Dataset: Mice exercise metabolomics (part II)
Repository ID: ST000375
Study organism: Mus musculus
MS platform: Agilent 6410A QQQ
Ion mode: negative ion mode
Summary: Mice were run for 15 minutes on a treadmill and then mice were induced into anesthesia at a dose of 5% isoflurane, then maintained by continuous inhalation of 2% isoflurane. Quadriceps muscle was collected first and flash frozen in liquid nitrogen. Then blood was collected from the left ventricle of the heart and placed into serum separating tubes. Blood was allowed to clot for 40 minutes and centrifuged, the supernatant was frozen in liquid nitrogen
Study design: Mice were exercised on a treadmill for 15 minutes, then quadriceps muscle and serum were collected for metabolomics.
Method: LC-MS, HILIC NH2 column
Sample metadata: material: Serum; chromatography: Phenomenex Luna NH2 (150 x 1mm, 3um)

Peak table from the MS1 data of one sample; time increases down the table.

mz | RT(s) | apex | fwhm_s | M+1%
213.015 | 289 | 1.7e3 | 18 | -
146.000 | 291 | 1.3e3 | 10 | -
341.105 | 291 | 1.0e3 | 34 | -
244.139 | 292 | 1.7e3 | 21 | -
327.143 | 293 | 1.2e3 | 15 | 31
180.990 | 294 | 8.7e2 | 20 | -
473.183 | 295 | 2.3e3 | 53 | 39
305.065 | 295 | 9.9e2 | 29 | -
292.170 | 296 | 1.6e3 | 37 | -
720.352 | 296 | 1.0e3 | 24 | 40
341.109 | 297 | 9.8e2 | 7 | -
220.128 | 298 | 2.1e3 | 12 | -
227.201 | 298 | 1.7e3 | 50 | -
380.092 | 298 | 1.2e3 | 19 | -
271.229 | 298 | 1.1e3 | 17 | -
897.317 | 301 | 3.6e3 | 72 | -
285.103 | 301 | 3.1e3 | 23 | -
458.213 | 301 | 2.2e3 | 29 | -
327.145 | 301 | 1.8e3 | 25 | -
180.989 | 301 | 9.9e2 | 15 | -
342.135 | 302 | 3.0e3 | 81 | -
185.155 | 302 | 2.1e3 | 21 | -
212.067 | 302 | 2.0e3 | 81 | -
198.075 | 302 | 1.8e3 | 13 | -
367.107 | 302 | 1.0e3 | 24 | -
249.035 | 303 | 2.2e3 | 57 | -
146.002 | 303 | 1.1e3 | 47 | -
271.088 | 303 | 9.3e2 | 18 | -
284.115 | 304 | 1.6e3 | 12 | -
294.073 | 304 | 1.2e3 | 12 | -
899.311 | 304 | 1.1e3 | 10 | -
190.018 | 307 | 2.4e3 | 92 | -
417.073 | 307 | 1.0e3 | 42 | -
343.134 | 307 | 9.8e2 | 14 | -
239.078 | 308 | 3.7e3 | 41 | 13
220.125 | 308 | 3.5e3 | 15 | -
271.227 | 308 | 1.2e3 | 12 | -
236.105 | 309 | 2.1e3 | 19 | -
329.152 | 310 | 4.0e3 | 18 | 26
387.165 | 310 | 3.8e3 | 35 | -
198.072 | 310 | 2.8e3 | 32 | -
221.154 | 310 | 2.6e3 | 20 | -
554.212 | 310 | 1.5e3 | 31 | -
180.061 | 310 | 1.1e3 | 33 | -
241.216 | 310 | 9.8e2 | 22 | -
161.046 | 311 | 2.0e3 | 68 | -
341.098 | 311 | 1.3e3 | 8 | -
334.151 | 312 | 1.1e3 | 28 | -
280.984 | 312 | 1.0e3 | 21 | -
339.033 | 312 | 1.0e3 | 10 | -
417.080 | 312 | 9.3e2 | 6 | -
153.020 | 313 | 1.2e3 | 15 | -
147.081 | 313 | 9.6e2 | 24 | -
271.085 | 314 | 9.7e2 | 16 | -
318.093 | 314 | 9.1e2 | 8 | -
269.217 | 314 | 8.6e2 | 12 | -
138.021 | 315 | 1.2e3 | 19 | -
330.083 | 315 | 9.5e2 | 41 | -
147.046 | 317 | 2.4e3 | 30 | -
94.926 | 318 | 1.6e3 | 51 | -
381.093 | 318 | 1.1e3 | 33 | -
187.129 | 318 | 1.0e3 | 22 | -
327.148 | 318 | 8.7e2 | 5 | -
165.076 | 319 | 4.0e3 | 30 | -
212.068 | 319 | 8.5e2 | 16 | -
152.044 | 320 | 2.0e3 | 42 | -
92.929 | 320 | 2.0e3 | 45 | -
256.240 | 320 | 1.6e3 | 10 | -
199.172 | 320 | 1.1e3 | 35 | -
280.986 | 320 | 1.0e3 | 5 | -
88.127 | 320 | 9.4e2 | 14 | -
274.054 | 321 | 2.1e3 | 41 | -
538.193 | 321 | 1.4e3 | 31 | -
388.141 | 322 | 9.8e2 | 11 | -
221.069 | 323 | 1.5e3 | 23 | -
177.042 | 323 | 1.1e3 | 23 | -
280.983 | 324 | 1.0e3 | 5 | -
404.104 | 324 | 9.7e2 | 9 | 33
195.812 | 325 | 1.6e3 | 20 | -
318.098 | 325 | 1.1e3 | 10 | -
294.072 | 326 | 2.5e3 | 39 | -
388.148 | 326 | 8.9e2 | 16 | -
377.261 | 326 | 8.6e2 | 5 | -
345.092 | 327 | 1.6e3 | 43 | -
404.108 | 328 | 1.0e3 | 34 | -
329.094 | 328 | 1.0e3 | 33 | -
342.132 | 328 | 9.8e2 | 17 | -
276.057 | 328 | 9.5e2 | 6 | -
197.809 | 329 | 1.7e3 | 44 | -
417.074 | 329 | 1.4e3 | 40 | -
198.075 | 329 | 1.2e3 | 16 | -
316.117 | 330 | 3.9e3 | 39 | -
134.896 | 330 | 2.9e3 | 55 | -
472.179 | 331 | 3.4e3 | 12 | -
890.590 | 331 | 1.2e3 | 26 | -
329.153 | 331 | 1.1e3 | 5 | -
351.230 | 332 | 2.0e3 | 18 | -
291.166 | 332 | 1.3e3 | 10 | -
435.045 | 333 | 1.5e3 | 32 | -
136.893 | 333 | 1.4e3 | 23 | -
213.965 | 334 | 1.7e3 | 12 | -
910.556 | 334 | 1.6e3 | 32 | -
343.128 | 334 | 1.1e3 | 22 | -
199.806 | 334 | 1.0e3 | 24 | -
634.192 | 334 | 1.0e3 | 7 | -
315.255 | 335 | 3.3e3 | 22 | 23
906.528 | 335 | 2.0e3 | 19 | -
316.257 | 335 | 9.7e2 | 6 | -
149.048 | 335 | 8.7e2 | 26 | -
115.078 | 336 | 1.6e3 | 12 | -
230.987 | 336 | 1.5e3 | 92 | -
180.992 | 336 | 1.4e3 | 40 | -
171.009 | 336 | 1.3e3 | 46 | -
217.119 | 336 | 1.2e3 | 40 | -
888.575 | 337 | 2.6e3 | 22 | 56
195.812 | 337 | 1.5e3 | 30 | -
221.072 | 338 | 1.5e3 | 27 | -
907.533 | 338 | 1.2e3 | 19 | -
149.046 | 338 | 8.9e2 | 20 | -
481.113 | 338 | 8.7e2 | 11 | -
908.540 | 339 | 2.7e3 | 18 | -
177.045 | 339 | 1.1e3 | 17 | -
194.908 | 339 | 1.0e3 | 20 | -
211.067 | 339 | 9.8e2 | 22 | -
494.975 | 339 | 8.7e2 | 34 | -
380.088 | 341 | 2.5e3 | 50 | -
263.057 | 341 | 1.6e3 | 38 | -
121.032 | 341 | 1.1e3 | 18 | -
437.042 | 341 | 8.8e2 | 17 | -
1179.738 | 342 | 4.2e3 | 52 | 68
248.044 | 342 | 2.1e3 | 47 | -
862.560 | 343 | 3.3e3 | 23 | -
208.936 | 343 | 1.7e3 | 28 | -
325.023 | 343 | 1.4e3 | 15 | -
271.087 | 343 | 1.1e3 | 28 | -
330.981 | 343 | 9.0e2 | 56 | -
284.268 | 343 | 8.9e2 | 10 | -
858.618 | 344 | 1.1e3 | 18 | 58
330.079 | 344 | 8.8e2 | 15 | -
864.575 | 345 | 1.7e3 | 29 | 53
339.036 | 345 | 1.5e3 | 35 | -
871.626 | 345 | 1.4e3 | 24 | -
199.008 | 345 | 1.4e3 | 16 | -
217.029 | 345 | 1.3e3 | 8 | -
863.564 | 346 | 1.8e3 | 22 | -
280.986 | 346 | 1.1e3 | 34 | -
293.176 | 346 | 9.8e2 | 22 | -
866.587 | 346 | 9.4e2 | 34 | 57
868.602 | 346 | 9.3e2 | 24 | 48
845.611 | 347 | 1.9e3 | 25 | -
179.060 | 347 | 1.5e3 | 6 | -
860.546 | 348 | 2.7e3 | 24 | -
870.624 | 348 | 2.5e3 | 22 | -
136.036 | 348 | 1.5e3 | 9 | -
173.119 | 348 | 1.4e3 | 11 | -
195.814 | 348 | 1.4e3 | 15 | -
235.185 | 348 | 1.0e3 | 7 | -
989.591 | 348 | 8.8e2 | 38 | -
330.984 | 349 | 1.0e3 | 5 | -
281.248 | 349 | 8.9e2 | 11 | -
180.036 | 350 | 2.5e3 | 13 | -
844.607 | 351 | 3.6e3 | 26 | -
988.584 | 352 | 1.6e3 | 37 | -
619.285 | 352 | 9.5e2 | 6 | -
173.113 | 353 | 1.4e3 | 15 | -
851.562 | 353 | 9.5e2 | 23 | -
821.542 | 353 | 9.0e2 | 14 | -
861.549 | 354 | 1.5e3 | 25 | -
987.581 | 355 | 2.4e3 | 39 | -
842.590 | 356 | 2.3e3 | 33 | -
136.035 | 356 | 1.5e3 | 29 | -
841.571 | 356 | 8.5e2 | 33 | -
177.044 | 358 | 1.0e3 | 14 | -
854.499 | 360 | 3.6e3 | 27 | 53
857.516 | 360 | 2.9e3 | 28 | 77
820.534 | 360 | 2.5e3 | 19 | -
872.490 | 362 | 1.2e3 | 29 | -
894.493 | 363 | 3.6e3 | 29 | 46
859.533 | 363 | 1.0e3 | 29 | -
747.499 | 364 | 2.7e3 | 24 | 49
908.466 | 364 | 1.5e3 | 24 | -
910.467 | 365 | 9.8e2 | 29 | 56
416.763 | 365 | 8.6e2 | 19 | -
235.182 | 366 | 1.6e3 | 47 | -
843.593 | 366 | 1.3e3 | 21 | -
914.471 | 366 | 1.1e3 | 37 | 62
823.525 | 366 | 1.0e3 | 7 | -
177.039 | 366 | 9.1e2 | 6 | -
893.491 | 367 | 2.8e3 | 30 | -
271.086 | 367 | 1.1e3 | 11 | -
284.269 | 367 | 9.7e2 | 58 | -
220.119 | 367 | 9.0e2 | 11 | -
171.014 | 368 | 1.6e3 | 16 | -
852.486 | 368 | 1.2e3 | 16 | 64
822.526 | 369 | 2.4e3 | 14 | -
816.572 | 370 | 3.4e3 | 16 | 40
645.304 | 373 | 1.5e3 | 18 | 30
823.533 | 373 | 1.1e3 | 13 | -
870.495 | 373 | 9.6e2 | 16 | 47
207.012 | 373 | 8.5e2 | 8 | -
868.486 | 374 | 1.1e3 | 19 | -
209.068 | 374 | 8.7e2 | 24 | -
792.520 | 376 | 2.6e3 | 15 | 36
82.955 | 376 | 2.0e3 | 9 | -
772.548 | 376 | 1.9e3 | 18 | 54
828.484 | 377 | 2.1e3 | 15 | 61
865.463 | 377 | 1.1e3 | 16 | -
172.959 | 378 | 2.4e3 | 67 | -
866.463 | 378 | 1.2e3 | 18 | 66
159.105 | 378 | 9.1e2 | 18 | -
643.290 | 379 | 3.6e3 | 17 | 37
199.171 | 379 | 1.1e3 | 86 | -
126.907 | 380 | 2.1e3 | 8 | -
864.460 | 381 | 1.8e3 | 16 | -
287.223 | 381 | 1.2e3 | 9 | -
129.093 | 381 | 9.8e2 | 64 | -
701.512 | 381 | 9.5e2 | 14 | -
144.109 | 381 | 8.8e2 | 20 | -
846.511 | 383 | 2.9e3 | 24 | -
621.301 | 383 | 2.9e3 | 16 | 34
128.037 | 384 | 1.6e3 | 46 | -
844.485 | 384 | 1.2e3 | 13 | 60
894.511 | 385 | 1.2e3 | 8 | -
868.502 | 385 | 9.2e2 | 16 | -
209.072 | 385 | 8.6e2 | 8 | -
339.036 | 386 | 2.0e3 | 31 | -
341.034 | 387 | 1.1e3 | 24 | -
330.081 | 387 | 8.7e2 | 16 | -
281.250 | 388 | 8.9e2 | 21 | -
201.115 | 389 | 3.5e3 | 11 | -
597.305 | 389 | 3.2e3 | 13 | 30
774.532 | 389 | 3.1e3 | 12 | 56
134.896 | 389 | 2.3e3 | 44 | -
129.057 | 389 | 2.0e3 | 20 | -
870.519 | 389 | 9.9e2 | 8 | 48
110.978 | 390 | 1.6e3 | 10 | -
325.021 | 390 | 1.5e3 | 17 | -
851.554 | 390 | 1.5e3 | 15 | 51
230.988 | 390 | 1.4e3 | 6 | -
330.979 | 390 | 1.0e3 | 48 | -
171.104 | 391 | 4.3e3 | 10 | -
133.993 | 391 | 1.6e3 | 9 | -
403.233 | 391 | 1.4e3 | 20 | -
744.518 | 391 | 1.3e3 | 12 | 64
694.956 | 391 | 8.7e2 | 172 | -
772.529 | 392 | 1.2e3 | 8 | -
744.953 | 392 | 9.0e2 | 93 | -
274.054 | 393 | 2.1e3 | 28 | -
847.523 | 393 | 1.3e3 | 12 | -
453.140 | 393 | 9.4e2 | 7 | -
490.110 | 394 | 1.5e3 | 12 | -
177.043 | 394 | 1.1e3 | 30 | -
1195.730 | 395 | 2.2e3 | 14 | -
230.990 | 395 | 1.6e3 | 17 | -
130.994 | 395 | 1.5e3 | 172 | -
194.908 | 395 | 1.5e3 | 18 | -
331.247 | 395 | 1.2e3 | 11 | -
305.056 | 395 | 1.1e3 | 6 | -
316.070 | 395 | 9.4e2 | 10 | -
211.069 | 395 | 8.9e2 | 18 | -
452.137 | 396 | 4.1e3 | 10 | -
488.114 | 396 | 2.6e3 | 12 | -
225.081 | 397 | 8.9e2 | 5 | -
758.498 | 398 | 4.2e3 | 12 | 39
208.072 | 398 | 2.2e3 | 119 | -
595.291 | 398 | 1.4e3 | 15 | 34
1196.734 | 398 | 1.4e3 | 13 | 53
265.149 | 398 | 1.1e3 | 32 | -
250.045 | 398 | 9.8e2 | 12 | -
263.056 | 399 | 2.1e3 | 33 | -
227.204 | 399 | 1.4e3 | 51 | -
663.321 | 400 | 1.4e3 | 15 | 56
331.099 | 400 | 9.6e2 | 16 | -
806.989 | 400 | 9.5e2 | 77 | -
820.514 | 401 | 4.0e3 | 14 | 58
571.290 | 401 | 3.1e3 | 11 | 35
271.089 | 401 | 1.4e3 | 47 | -
802.561 | 402 | 2.0e3 | 12 | 51
734.500 | 402 | 1.9e3 | 11 | 43
276.055 | 402 | 1.3e3 | 14 | -
329.098 | 402 | 1.1e3 | 10 | -
235.182 | 402 | 1.0e3 | 14 | -
137.027 | 402 | 1.0e3 | 10 | -
325.025 | 403 | 1.8e3 | 16 | -
210.934 | 404 | 1.6e3 | 21 | -
232.926 | 404 | 1.1e3 | 25 | -
261.131 | 404 | 9.9e2 | 8 | -
208.936 | 405 | 2.9e3 | 27 | -
270.210 | 405 | 2.6e3 | 11 | -
958.973 | 405 | 1.8e3 | 91 | -
337.126 | 405 | 1.1e3 | 11 | -
345.092 | 406 | 1.9e3 | 18 | -
250.044 | 406 | 8.7e2 | 11 | -
131.060 | 406 | 8.5e2 | 7 | -
303.136 | 408 | 1.8e3 | 8 | -
210.932 | 408 | 1.5e3 | 4 | -
268.188 | 408 | 1.1e3 | 5 | -
326.032 | 408 | 8.8e2 | 14 | -
146.087 | 409 | 1.1e3 | 14 | -
1167.693 | 409 | 9.3e2 | 18 | -
329.233 | 409 | 8.9e2 | 7 | -
417.074 | 411 | 1.6e3 | 93 | -
594.964 | 411 | 1.0e3 | 94 | -
341.112 | 411 | 8.6e2 | 12 | -
372.112 | 412 | 1.0e3 | 6 | -
61.991 | 413 | 4.1e3 | 11 | -
982.995 | 413 | 2.9e3 | 23 | 28
159.105 | 413 | 2.3e3 | 10 | -
256.239 | 413 | 1.4e3 | 22 | -
187.099 | 413 | 1.4e3 | 19 | -
566.159 | 414 | 1.4e3 | 8 | -
115.042 | 415 | 1.1e3 | 25 | -
280.987 | 415 | 1.0e3 | 16 | -
330.074 | 416 | 1.9e3 | 11 | -
315.175 | 416 | 1.6e3 | 13 | -
210.010 | 416 | 1.1e3 | 13 | -
193.055 | 418 | 2.9e3 | 182 | -
274.059 | 418 | 1.8e3 | 9 | -
195.811 | 418 | 1.5e3 | 10 | -
157.088 | 418 | 1.4e3 | 11 | -
205.107 | 419 | 1.0e3 | 5 | -
155.003 | 419 | 8.6e2 | 7 | -
256.233 | 420 | 1.5e3 | 8 | -
235.182 | 420 | 1.1e3 | 50 | -
199.168 | 420 | 9.9e2 | 9 | -
340.223 | 420 | 8.8e2 | 10 | -
284.269 | 420 | 8.7e2 | 13 | -
229.154 | 420 | 8.5e2 | 14 | -
325.032 | 421 | 2.2e3 | 11 | -
199.980 | 421 | 1.5e3 | 9 | -
177.041 | 421 | 1.2e3 | 15 | -
197.809 | 422 | 2.1e3 | 98 | -
271.085 | 422 | 1.4e3 | 15 | -
359.069 | 422 | 1.1e3 | 6 | -
154.946 | 423 | 1.6e3 | 7 | -
357.073 | 424 | 3.0e3 | 8 | -
256.191 | 424 | 1.2e3 | 7 | -
410.153 | 426 | 1.5e3 | 9 | -
323.091 | 426 | 1.4e3 | 10 | -
504.116 | 426 | 9.4e2 | 7 | -
269.084 | 426 | 8.6e2 | 14 | -
494.969 | 426 | 8.5e2 | 40 | -
185.013 | 428 | 1.0e3 | 10 | -
258.922 | 428 | 1.0e3 | 71 | -
237.094 | 429 | 1.4e3 | 25 | -
383.120 | 429 | 1.0e3 | 23 | -
138.023 | 429 | 9.1e2 | 13 | -
209.070 | 430 | 1.3e3 | 50 | -
180.991 | 430 | 1.2e3 | 59 | -
280.988 | 430 | 1.1e3 | 7 | -
129.093 | 430 | 1.1e3 | 19 | -
330.078 | 431 | 1.1e3 | 28 | -
172.100 | 433 | 3.1e3 | 9 | -
430.976 | 433 | 8.9e2 | 37 | -
305.049 | 434 | 3.2e3 | 27 | -
597.097 | 434 | 1.3e3 | 75 | -
232.927 | 435 | 1.5e3 | 14 | -
327.029 | 435 | 1.2e3 | 7 | -
271.086 | 436 | 1.5e3 | 27 | -
177.045 | 436 | 1.0e3 | 7 | -
267.221 | 436 | 9.3e2 | 29 | -
211.066 | 436 | 9.2e2 | 21 | -
326.029 | 437 | 9.9e2 | 37 | -
160.843 | 437 | 8.6e2 | 55 | -
172.959 | 438 | 3.4e3 | 96 | 17
304.057 | 438 | 1.5e3 | 29 | -
286.913 | 438 | 1.0e3 | 18 | -
330.083 | 438 | 1.0e3 | 10 | -
131.073 | 439 | 2.9e3 | 14 | -
325.027 | 439 | 2.2e3 | 33 | -
285.103 | 441 | 4.1e3 | 160 | -
327.023 | 442 | 9.3e2 | 6 | -
171.103 | 444 | 3.4e3 | 15 | -
227.202 | 444 | 1.2e3 | 49 | -
199.172 | 444 | 9.5e2 | 10 | -
599.096 | 444 | 9.1e2 | 74 | -
274.178 | 445 | 1.7e3 | 20 | -
256.238 | 445 | 1.4e3 | 17 | -
237.090 | 445 | 8.7e2 | 21 | -
210.932 | 446 | 1.9e3 | 43 | -
280.150 | 446 | 1.6e3 | 15 | -
209.070 | 446 | 9.0e2 | 13 | -
154.948 | 447 | 1.8e3 | 86 | -
195.812 | 447 | 1.6e3 | 97 | -
329.232 | 447 | 1.2e3 | 30 | -
258.923 | 447 | 1.1e3 | 30 | -
145.095 | 447 | 8.9e2 | 21 | -
199.806 | 448 | 1.2e3 | 95 | -
227.139 | 448 | 1.1e3 | 24 | -
274.175 | 449 | 2.0e3 | 14 | -
195.810 | 449 | 1.7e3 | 10 | -
241.218 | 449 | 1.2e3 | 85 | -
327.021 | 449 | 9.6e2 | 4 | -
304.062 | 449 | 9.1e2 | 8 | -
194.907 | 451 | 1.5e3 | 39 | -
286.911 | 451 | 1.3e3 | 22 | -
280.984 | 451 | 1.1e3 | 22 | -
208.935 | 452 | 3.7e3 | 49 | -
483.117 | 452 | 3.3e3 | 42 | -
134.895 | 452 | 2.2e3 | 59 | -
